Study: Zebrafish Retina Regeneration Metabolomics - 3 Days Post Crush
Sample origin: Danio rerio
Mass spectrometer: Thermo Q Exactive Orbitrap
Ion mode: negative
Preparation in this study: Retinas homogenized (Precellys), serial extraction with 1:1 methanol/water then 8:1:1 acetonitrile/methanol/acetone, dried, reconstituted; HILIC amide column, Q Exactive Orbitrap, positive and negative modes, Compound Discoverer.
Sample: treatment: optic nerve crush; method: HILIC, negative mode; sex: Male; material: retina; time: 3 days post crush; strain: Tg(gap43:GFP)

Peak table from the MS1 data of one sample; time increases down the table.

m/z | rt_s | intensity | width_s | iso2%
129.018 | 630 | 4.5e5 | 41 | -
91.029 | 633 | 3.0e5 | 16 | -
168.043 | 634 | 3.2e5 | 102 | -
83.024 | 634 | 1.3e5 | 180 | -
136.107 | 635 | 8.8e5 | 14 | -
242.080 | 638 | 6.3e5 | 141 | -
121.040 | 639 | 3.2e5 | 217 | -
156.998 | 639 | 1.3e5 | 14 | -
107.024 | 640 | 3.0e5 | 205 | -
317.977 | 641 | 2.3e5 | 101 | -
156.998 | 642 | 1.4e5 | 8 | -
68.013 | 642 | 1.3e5 | 153 | -
91.029 | 644 | 3.1e5 | 12 | -
130.040 | 646 | 1.3e5 | 225 | -
286.913 | 647 | 4.4e5 | 122 | -
313.932 | 647 | 3.2e5 | 109 | -
288.910 | 647 | 1.9e5 | 122 | -
335.953 | 647 | 1.7e5 | 109 | -
142.020 | 648 | 6.9e5 | 233 | -
232.976 | 648 | 1.5e5 | 132 | -
202.987 | 649 | 2.6e5 | 91 | -
101.023 | 651 | 3.1e5 | 9 | -
223.020 | 652 | 2.7e5 | 119 | -
89.023 | 653 | 2.3e6 | 62 | -
104.024 | 653 | 2.6e5 | 27 | -
136.107 | 654 | 8.4e5 | 12 | -
299.007 | 657 | 3.9e5 | 81 | -
97.040 | 658 | 4.8e5 | 34 | -
91.029 | 658 | 3.4e5 | 18 | -
95.024 | 658 | 1.5e5 | 224 | -
239.040 | 658 | 1.5e5 | 74 | -
109.040 | 659 | 4.0e5 | 245 | -
136.051 | 659 | 1.9e5 | 197 | -
316.979 | 660 | 1.1e5 | 92 | -
99.925 | 662 | 1.0e5 | 32 | -
174.954 | 663 | 2.0e5 | 147 | -
146.965 | 664 | 7.4e5 | 30 | -
158.938 | 665 | 2.3e6 | 25 | -
101.023 | 665 | 2.9e5 | 7 | -
236.953 | 665 | 2.9e5 | 62 | -
136.107 | 669 | 8.1e5 | 17 | -
156.998 | 669 | 1.4e5 | 21 | -
529.464 | 672 | 3.8e5 | 9 | -
136.107 | 674 | 7.6e5 | 15 | -
271.941 | 674 | 3.7e5 | 105 | -
173.957 | 674 | 3.2e5 | 166 | -
288.900 | 674 | 1.1e5 | 44 | -
272.884 | 676 | 1.5e6 | 39 | -
350.861 | 676 | 3.8e5 | 31 | -
273.884 | 676 | 3.4e5 | 35 | -
99.925 | 676 | 1.4e5 | 14 | -
143.107 | 677 | 1.7e6 | 238 | -
101.060 | 679 | 1.5e6 | 153 | -
232.979 | 679 | 5.2e5 | 159 | -
156.998 | 679 | 1.8e5 | 10 | -
143.107 | 681 | 1.8e6 | 8 | -
289.897 | 681 | 2.4e5 | 43 | -
101.023 | 682 | 2.4e5 | 4 | -
101.060 | 684 | 1.6e6 | 4 | -
99.925 | 684 | 2.0e5 | 8 | -
349.864 | 684 | 1.0e5 | 34 | -
290.894 | 686 | 2.8e5 | 43 | -
196.902 | 686 | 1.9e5 | 37 | -
368.872 | 686 | 1.6e5 | 36 | -
274.881 | 686 | 1.5e5 | 47 | -
174.954 | 687 | 1.9e5 | 7 | -
136.107 | 688 | 6.2e5 | 9 | -
101.023 | 688 | 2.4e5 | 7 | -
256.962 | 688 | 1.9e5 | 14 | -
134.894 | 691 | 3.9e5 | 10 | -
371.869 | 692 | 1.8e5 | 30 | -
372.866 | 692 | 1.2e5 | 29 | -
572.807 | 692 | 1.1e5 | 20 | -
143.107 | 693 | 1.9e6 | 8 | -
238.836 | 693 | 1.5e5 | 34 | -
174.954 | 694 | 1.5e5 | 6 | -
370.870 | 695 | 6.7e5 | 31 | -
470.829 | 696 | 1.1e5 | 26 | -
143.107 | 698 | 1.9e6 | 46 | -
292.892 | 698 | 1.7e6 | 44 | -
233.924 | 698 | 7.3e5 | 57 | 9
134.894 | 698 | 4.5e5 | 6 | -
434.862 | 698 | 3.9e5 | 38 | -
374.895 | 698 | 3.1e5 | 54 | -
512.840 | 698 | 1.7e5 | 34 | -
311.902 | 699 | 8.1e5 | 43 | -
294.889 | 699 | 2.3e5 | 39 | -
370.924 | 699 | 2.0e5 | 45 | -
174.954 | 699 | 1.3e5 | 6 | -
312.900 | 700 | 5.9e5 | 41 | 6
234.922 | 700 | 4.8e5 | 58 | -
293.892 | 700 | 3.5e5 | 46 | -
392.906 | 700 | 2.3e5 | 52 | 15
334.939 | 702 | 1.8e5 | 40 | -
134.894 | 704 | 5.8e5 | 7 | -
256.962 | 705 | 3.4e5 | 38 | -
293.946 | 705 | 2.0e5 | 51 | -
99.925 | 706 | 6.2e5 | 15 | -
144.045 | 707 | 2.1e5 | 51 | -
174.955 | 707 | 1.5e5 | 29 | -
129.055 | 709 | 4.2e5 | 23 | -
118.926 | 710 | 2.2e6 | 30 | -
292.947 | 710 | 1.0e6 | 54 | -
294.943 | 710 | 1.2e5 | 46 | -
314.929 | 711 | 5.1e5 | 64 | -
310.957 | 711 | 1.5e5 | 54 | -
134.894 | 713 | 6.9e5 | 14 | -
294.832 | 713 | 2.7e5 | 22 | -
166.014 | 713 | 1.4e5 | 15 | -
141.923 | 713 | 1.1e5 | 45 | -
101.023 | 714 | 2.9e5 | 28 | -
379.253 | 714 | 2.3e5 | 59 | -
99.925 | 716 | 7.4e5 | 16 | -
133.076 | 716 | 3.6e5 | 26 | -
254.962 | 716 | 2.3e5 | 69 | -
338.762 | 716 | 1.2e5 | 104 | -
134.017 | 717 | 3.4e5 | 23 | -
196.994 | 717 | 1.2e5 | 77 | -
187.097 | 720 | 1.3e5 | 31 | -
198.931 | 722 | 2.2e5 | 95 | -
134.894 | 723 | 6.8e5 | 12 | -
191.107 | 725 | 2.4e5 | 115 | -
215.017 | 725 | 1.1e5 | 64 | -
99.925 | 726 | 7.0e5 | 7 | -
129.055 | 726 | 5.0e5 | 19 | -
158.942 | 726 | 2.9e5 | 20 | -
101.023 | 731 | 3.4e5 | 27 | -
84.008 | 734 | 9.7e5 | 14 | -
99.925 | 734 | 7.9e5 | 25 | -
134.894 | 736 | 6.2e5 | 9 | -
133.076 | 736 | 3.5e5 | 29 | -
136.891 | 736 | 2.0e5 | 41 | -
129.018 | 737 | 2.3e5 | 6 | -
117.932 | 737 | 1.1e5 | 17 | -
171.027 | 740 | 1.1e5 | 91 | -
316.780 | 741 | 1.2e5 | 82 | -
134.017 | 744 | 3.6e5 | 18 | -
158.942 | 744 | 3.0e5 | 4 | -
129.018 | 744 | 2.4e5 | 8 | -
118.926 | 745 | 1.9e6 | 18 | -
156.920 | 745 | 2.6e5 | 64 | -
82.029 | 746 | 2.9e5 | 59 | -
207.051 | 746 | 1.4e5 | 82 | -
160.937 | 748 | 1.4e6 | 60 | -
132.923 | 748 | 3.7e5 | 51 | -
134.017 | 748 | 3.2e5 | 5 | -
138.910 | 752 | 2.1e5 | 54 | -
183.934 | 753 | 9.2e5 | 35 | -
134.894 | 758 | 7.8e5 | 14 | -
99.925 | 758 | 7.2e5 | 4 | -
124.001 | 758 | 1.5e5 | 48 | -
129.018 | 759 | 2.3e5 | 23 | -
84.008 | 760 | 1.6e6 | 39 | -
132.923 | 760 | 3.5e5 | 12 | -
202.906 | 760 | 1.2e5 | 14 | -
97.971 | 763 | 1.7e5 | 84 | -
134.894 | 765 | 1.1e6 | 10 | -
223.927 | 765 | 1.5e5 | 66 | -
243.010 | 766 | 2.1e5 | 85 | -
183.992 | 767 | 1.2e5 | 63 | -
129.018 | 771 | 2.5e5 | 8 | -
134.894 | 773 | 1.5e6 | 6 | -
101.023 | 773 | 3.2e5 | 34 | -
99.925 | 775 | 7.5e5 | 13 | -
132.923 | 775 | 4.1e5 | 23 | -
211.000 | 778 | 1.1e5 | 93 | -
117.932 | 778 | 1.0e5 | 9 | -
134.894 | 782 | 1.6e6 | 9 | -
136.891 | 782 | 5.3e5 | 18 | -
158.942 | 782 | 2.8e5 | 23 | -
117.931 | 782 | 1.1e5 | 6 | -
101.023 | 785 | 3.6e5 | 6 | -
99.925 | 788 | 7.1e5 | 7 | -
134.894 | 792 | 2.0e6 | 7 | -
130.956 | 792 | 5.3e5 | 35 | -
172.025 | 801 | 1.3e5 | 125 | -
130.956 | 804 | 5.9e5 | 8 | -
101.023 | 804 | 3.4e5 | 21 | -
99.925 | 806 | 6.7e5 | 5 | -
84.008 | 813 | 1.8e6 | 43 | -
99.925 | 816 | 7.0e5 | 5 | -
136.891 | 818 | 7.3e5 | 9 | -
101.023 | 822 | 3.1e5 | 19 | -
130.956 | 825 | 6.1e5 | 22 | -
134.046 | 827 | 3.7e5 | 16 | -
134.046 | 830 | 4.0e5 | 4 | -
134.894 | 834 | 1.6e6 | 4 | -
136.891 | 835 | 6.6e5 | 10 | -
134.017 | 835 | 4.2e5 | 4 | -
99.925 | 836 | 6.8e5 | 23 | -
130.956 | 838 | 6.4e5 | 14 | -
134.046 | 843 | 5.5e5 | 13 | -
136.891 | 847 | 7.6e5 | 14 | -
99.925 | 853 | 6.4e5 | 4 | -
130.956 | 853 | 6.2e5 | 9 | -
158.942 | 859 | 2.9e5 | 12 | -
134.046 | 861 | 6.5e5 | 18 | -
136.891 | 865 | 7.4e5 | 18 | -
132.923 | 865 | 4.8e5 | 49 | -
99.925 | 866 | 6.7e5 | 20 | -
134.046 | 866 | 6.6e5 | 5 | -
130.956 | 867 | 6.3e5 | 12 | -
136.891 | 871 | 7.9e5 | 9 | -
158.942 | 871 | 2.3e5 | 10 | -
134.046 | 874 | 7.0e5 | 7 | -
130.956 | 875 | 6.2e5 | 12 | -
136.891 | 883 | 6.9e5 | 6 | -
130.956 | 885 | 6.4e5 | 10 | -
99.925 | 886 | 6.6e5 | 7 | -
132.923 | 887 | 4.8e5 | 9 | -
134.046 | 892 | 7.8e5 | 19 | -
